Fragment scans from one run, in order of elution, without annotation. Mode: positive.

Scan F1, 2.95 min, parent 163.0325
strong (>30%): 105.0335
medium (5-30%): 116.9659 139.9821 163.0325
weak (<5%): 80.9451 136.0216 140.0299

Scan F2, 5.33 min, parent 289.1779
strong (>30%): 90.9766 289.1778
medium (5-30%): 220.9346 271.2060
weak (<5%): 57.0593 101.9502 107.0857 120.8435 141.9089 158.1355 169.8884 205.1587 243.2113

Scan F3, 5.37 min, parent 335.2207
strong (>30%): 271.2051 317.2115 335.2193
medium (5-30%): 105.0702 107.0856 133.1010 135.1168 201.1625 215.1431 243.2094 256.3102 289.2157
weak (<5%): 69.0699 95.0853 109.1008 119.0853 191.9497 196.1854 250.8140 253.1936 268.9333

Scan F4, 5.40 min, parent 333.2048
strong (>30%): 333.2037
medium (5-30%): 68.9851 149.0963 163.1975 169.1676 260.8300 315.1944
weak (<5%): 54.0491

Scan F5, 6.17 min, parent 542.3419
strong (>30%): 439.2807
medium (5-30%): 137.0750 180.8337 215.0893 330.0873

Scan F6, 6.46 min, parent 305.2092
strong (>30%): 305.2094
medium (5-30%): 57.0704 90.9762 137.8197 184.2269 194.0327 210.9635 241.1119 250.0437 260.0382

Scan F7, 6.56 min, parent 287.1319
strong (>30%): 287.1322
medium (5-30%): 56.9653 68.0486 81.0701 95.0854 107.0855 109.1010 123.1164 133.1011 147.1169 167.8216 171.1171 269.1898
weak (<5%): 184.1414

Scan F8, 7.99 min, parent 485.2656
strong (>30%): 335.1618
medium (5-30%): 195.0991 245.0819 485.2678
weak (<5%): 62.0368 91.9250 159.1820

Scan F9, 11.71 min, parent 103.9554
strong (>30%): 62.9295
weak (<5%): 60.0812 90.1200

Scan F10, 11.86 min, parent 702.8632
strong (>30%): 90.9767 158.9641 226.9516
medium (5-30%): 362.9267
weak (<5%): 50.0078 103.0708 103.8471 226.9286 294.9384 411.2374 419.2233 430.9098

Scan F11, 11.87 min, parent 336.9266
strong (>30%): 64.9778
medium (5-30%): 200.9521
weak (<5%): 90.9766

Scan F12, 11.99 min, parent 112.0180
strong (>30%): 70.9421 88.9524 89.0020 98.0072
medium (5-30%): 106.9629
weak (<5%): 88.0043 97.0096

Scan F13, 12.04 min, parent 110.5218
strong (>30%): 87.0040
medium (5-30%): 77.9989 88.0041 96.0092 97.0094
weak (<5%): 72.9373 90.9476 108.9582

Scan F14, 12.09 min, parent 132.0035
strong (>30%): 72.9374 88.0043 90.9477 113.9637 122.0192
medium (5-30%): 62.9294 89.0020 90.9032 97.0094 98.0073 99.0032 108.9582 115.9640 121.9661
weak (<5%): 73.0286 103.9557 106.0146 108.9140 117.9596

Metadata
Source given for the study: environmental samples
Mass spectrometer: Q Exactive
Study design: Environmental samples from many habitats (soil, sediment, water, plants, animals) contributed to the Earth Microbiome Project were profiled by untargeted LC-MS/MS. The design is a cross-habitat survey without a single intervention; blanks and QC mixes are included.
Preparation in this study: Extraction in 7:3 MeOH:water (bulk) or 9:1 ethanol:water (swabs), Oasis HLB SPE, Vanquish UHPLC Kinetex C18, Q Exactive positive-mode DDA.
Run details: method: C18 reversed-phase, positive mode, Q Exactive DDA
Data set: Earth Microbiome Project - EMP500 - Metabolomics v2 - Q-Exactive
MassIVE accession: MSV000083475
